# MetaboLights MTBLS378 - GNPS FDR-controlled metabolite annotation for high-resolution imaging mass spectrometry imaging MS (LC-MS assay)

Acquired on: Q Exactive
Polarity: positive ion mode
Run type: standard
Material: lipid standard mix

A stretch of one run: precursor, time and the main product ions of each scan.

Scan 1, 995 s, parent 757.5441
M/Z | 70.9305 | 86.0971 | 146.9819 | 160.9979 | 184.0734 | 185.0778 | 202.0011 | 206.0554 | 261.0743 | 332.2561 | 485.3134 | 556.4700 | 680.4639 | 698.4723 | 757.5450
RA | 11 | 26 | 26 | 5 | 76 | 4 | 6 | 100 | 9 | 10 | 7 | 45 | 4 | 5 | 11

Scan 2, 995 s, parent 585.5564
M/Z | 70.9342 | 86.0973 | 104.1075 | 184.0735 | 264.2700 | 464.4469
RA | 37 | 15 | 100 | 26 | 16 | 41

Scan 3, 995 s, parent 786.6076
M/Z | 71.0653 | 71.0696 | 184.0736 | 185.0778 | 295.0818 | 313.0919 | 369.1542
RA | 4 | 6 | 100 | 4 | 6 | 16 | 11

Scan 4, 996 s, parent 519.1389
M/Z | 71.0180 | 73.0476 | 91.0580 | 149.0450 | 167.0556 | 204.1383 | 221.0846 | 239.0951 | 276.1235 | 277.1260 | 281.0509 | 299.0619 | 326.9650 | 344.9766 | 359.0287 | 415.0371
RA | 6 | 15 | 36 | 47 | 79 | 5 | 8 | 19 | 5 | 5 | 12 | 100 | 4 | 56 | 31 | 62

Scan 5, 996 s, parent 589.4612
M/Z | 59.0613 | 71.0128 | 184.0736
RA | 100 | 34 | 24

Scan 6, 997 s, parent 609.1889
M/Z | 73.0477 | 91.0580 | 149.0451 | 167.0556 | 184.0736 | 221.0845 | 239.0952 | 281.0510 | 299.0620 | 344.9768 | 359.0287 | 415.0370 | 503.1084 | 573.3066
RA | 5 | 19 | 32 | 65 | 11 | 9 | 23 | 14 | 94 | 29 | 29 | 100 | 6 | 5

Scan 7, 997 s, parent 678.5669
M/Z | 148.1335 | 184.0735 | 185.0770 | 186.0772 | 362.1592 | 380.1704 | 521.5139 | 615.4954
RA | 10 | 100 | 11 | 5 | 17 | 14 | 5 | 13

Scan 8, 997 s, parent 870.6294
M/Z | 184.0735 | 305.1020 | 323.1128 | 341.1235 | 379.1754 | 397.1860 | 509.3118
RA | 48 | 9 | 100 | 7 | 32 | 23 | 11

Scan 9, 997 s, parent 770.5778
M/Z | 184.0736 | 235.0968 | 261.0744 | 263.0918 | 279.0865 | 307.0815 | 325.0920 | 335.1490 | 381.1547 | 391.2124 | 437.2172
RA | 55 | 4 | 4 | 18 | 15 | 84 | 100 | 15 | 91 | 5 | 31

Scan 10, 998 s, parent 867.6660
M/Z | 184.0735 | 362.1599 | 380.1706 | 436.2336 | 492.2973 | 762.6055
RA | 77 | 71 | 100 | 37 | 6 | 4

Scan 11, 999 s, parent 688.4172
M/Z | 91.0582 | 149.0457 | 167.0557 | 184.0736 | 239.0955 | 477.0011 | 565.0746 | 688.4182
RA | 5 | 4 | 7 | 100 | 4 | 18 | 8 | 16

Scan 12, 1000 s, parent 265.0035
M/Z | 70.9698 | 223.9762 | 237.9927 | 241.9878 | 256.0034 | 265.0037
RA | 6 | 5 | 4 | 10 | 89 | 100

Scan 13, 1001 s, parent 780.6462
M/Z | 184.0736 | 391.2592 | 409.2700 | 521.3954 | 735.5892
RA | 100 | 17 | 5 | 24 | 13

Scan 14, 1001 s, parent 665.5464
M/Z | 71.0012 | 184.0734 | 204.1374 | 276.1233 | 294.1340
RA | 22 | 41 | 14 | 100 | 85

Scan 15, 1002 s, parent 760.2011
M/Z | 73.0479 | 91.0580 | 149.0449 | 167.0556 | 184.0735 | 185.0765 | 221.0843 | 239.0952 | 299.0620 | 355.0714 | 359.0278 | 415.0369 | 460.9519 | 475.0041 | 478.9617 | 493.0147 | 549.0226 | 637.0948
RA | 4 | 11 | 12 | 25 | 100 | 6 | 12 | 30 | 17 | 6 | 7 | 33 | 24 | 23 | 11 | 5 | 49 | 19

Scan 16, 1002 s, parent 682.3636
M/Z | 59.0500 | 184.0736 | 323.1162 | 324.1183 | 451.1182 | 472.7309 | 505.3529 | 581.2414 | 637.3096
RA | 6 | 100 | 6 | 7 | 5 | 5 | 5 | 23 | 57

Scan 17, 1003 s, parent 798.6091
M/Z | 70.9465 | 184.0735 | 185.0770 | 263.0919 | 279.0863 | 307.0814 | 325.0919 | 381.1547 | 437.2168 | 686.5667
RA | 5 | 100 | 8 | 8 | 7 | 49 | 75 | 46 | 9 | 5

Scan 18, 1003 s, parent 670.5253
M/Z | 184.0737 | 253.0716 | 281.1022 | 299.1124 | 355.0701
RA | 45 | 22 | 100 | 26 | 18

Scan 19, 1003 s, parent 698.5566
M/Z | 70.9957 | 86.0972 | 184.0737 | 253.0720 | 281.1029 | 299.1132 | 420.2330 | 428.2291 | 639.4449
RA | 40 | 6 | 100 | 16 | 49 | 15 | 4 | 4 | 5

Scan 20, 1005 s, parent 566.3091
M/Z | 184.0736 | 566.3077
RA | 100 | 44

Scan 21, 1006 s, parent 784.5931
M/Z | 184.0735 | 185.0771 | 235.0967 | 264.0399 | 265.0425 | 279.0865 | 297.0971 | 353.1597 | 465.2859
RA | 73 | 5 | 7 | 26 | 5 | 95 | 31 | 100 | 7

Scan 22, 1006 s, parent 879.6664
M/Z | 184.0735 | 374.1601 | 392.1705 | 448.2333 | 504.2961
RA | 57 | 100 | 96 | 53 | 5

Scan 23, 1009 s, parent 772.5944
M/Z | 71.0427 | 184.0735 | 185.0770 | 267.0868 | 285.0970 | 341.1596 | 712.5424
RA | 4 | 100 | 6 | 9 | 26 | 23 | 7

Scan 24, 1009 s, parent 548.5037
M/Z | 107.0498 | 149.0598 | 167.0703 | 184.0736 | 202.1568 | 250.0163 | 256.2586 | 286.9714 | 415.0815 | 419.3515 | 465.8946
RA | 34 | 100 | 54 | 53 | 5 | 6 | 5 | 6 | 6 | 58 | 7

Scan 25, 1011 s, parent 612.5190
M/Z | 70.9901 | 74.0972 | 160.8967 | 184.0735 | 194.1970 | 265.1814 | 283.1899 | 284.2681 | 325.8288 | 355.0713 | 356.0682 | 357.0692 | 431.2045 | 473.9228 | 503.4412
RA | 70 | 8 | 6 | 100 | 6 | 7 | 11 | 9 | 6 | 31 | 10 | 29 | 6 | 8 | 9

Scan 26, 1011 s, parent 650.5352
M/Z | 184.0736 | 227.1281 | 229.1445 | 261.2222 | 279.2322 | 335.2603 | 337.2737 | 353.2691 | 491.3710 | 615.4971
RA | 41 | 17 | 4 | 10 | 15 | 8 | 100 | 62 | 4 | 29

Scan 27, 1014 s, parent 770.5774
M/Z | 184.0735 | 263.0926 | 265.0708 | 279.0869 | 283.0812 | 297.0970 | 307.0816 | 325.0918 | 335.1482 | 339.1454 | 353.1603 | 363.1436 | 381.1547 | 391.2124 | 395.2066 | 409.2232 | 437.2173 | 451.2692 | 455.2295
RA | 100 | 10 | 35 | 9 | 47 | 8 | 67 | 95 | 17 | 22 | 4 | 25 | 85 | 10 | 9 | 10 | 33 | 7 | 6

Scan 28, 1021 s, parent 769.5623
M/Z | 71.0084 | 72.0816 | 170.0580 | 184.0736 | 185.0774 | 297.0981 | 298.1011 | 424.2731 | 425.2750 | 480.3321 | 481.3347 | 554.4048 | 555.4089 | 599.5016 | 600.5076 | 611.4675
RA | 20 | 12 | 34 | 100 | 7 | 9 | 10 | 12 | 12 | 7 | 7 | 9 | 24 | 13 | 92 | 8

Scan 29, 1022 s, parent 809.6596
M/Z | 70.9909 | 70.9953 | 184.0735 | 185.0771 | 290.1409 | 336.1445 | 392.2076 | 410.2184 | 448.3401 | 502.3278 | 510.2935 | 809.6584
RA | 9 | 5 | 100 | 6 | 5 | 85 | 23 | 11 | 5 | 6 | 4 | 7

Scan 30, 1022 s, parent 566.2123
M/Z | 184.0736 | 237.0795
RA | 42 | 100

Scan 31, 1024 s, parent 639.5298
M/Z | 70.0660 | 70.9468 | 86.0973 | 87.0924 | 184.0735
RA | 22 | 18 | 8 | 100 | 25

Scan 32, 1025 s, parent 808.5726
M/Z | 184.0735 | 185.0772 | 447.3350 | 509.2910 | 527.3018 | 790.5641 | 808.5731
RA | 61 | 6 | 100 | 78 | 26 | 8 | 17

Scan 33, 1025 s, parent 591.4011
M/Z | 116.0420 | 184.0739 | 219.1802 | 238.0851 | 591.4023
RA | 3 | 18 | 3 | 3 | 100

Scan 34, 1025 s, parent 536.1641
M/Z | 60.0453 | 149.0458 | 167.0547 | 184.0739 | 239.0966 | 280.2648 | 281.0517 | 299.0618 | 359.0297 | 388.3770 | 415.0367 | 503.1079
RA | 5 | 7 | 10 | 19 | 5 | 5 | 12 | 100 | 7 | 4 | 34 | 23

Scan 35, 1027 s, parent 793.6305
M/Z | 181.0497 | 184.0735 | 258.1488 | 302.1384 | 304.1546 | 330.1338 | 348.1444 | 404.2071 | 422.2169
RA | 20 | 39 | 9 | 8 | 11 | 6 | 100 | 32 | 5

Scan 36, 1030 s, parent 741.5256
M/Z | 70.9368 | 70.9413 | 86.0972 | 162.9559 | 184.0734 | 558.4631 | 682.4577 | 741.5302
RA | 16 | 8 | 27 | 28 | 50 | 19 | 100 | 59

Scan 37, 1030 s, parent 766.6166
M/Z | 81.0708 | 184.0736 | 335.2592 | 337.2740 | 351.2550 | 531.4056 | 614.4945 | 615.4957
RA | 7 | 100 | 8 | 38 | 7 | 74 | 6 | 13

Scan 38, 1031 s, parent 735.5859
M/Z | 184.0736 | 391.2593 | 409.2689 | 521.3953 | 577.4587 | 735.5894
RA | 100 | 27 | 12 | 50 | 4 | 15

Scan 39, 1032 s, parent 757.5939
M/Z | 104.1075 | 184.0737 | 264.2689 | 711.5817 | 739.5876 | 757.5980
RA | 12 | 100 | 5 | 8 | 13 | 10

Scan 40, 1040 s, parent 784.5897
M/Z | 184.0736 | 185.0772 | 279.0865 | 297.0972 | 335.1492 | 353.1599 | 409.2224 | 465.2855
RA | 46 | 9 | 31 | 100 | 4 | 31 | 10 | 8
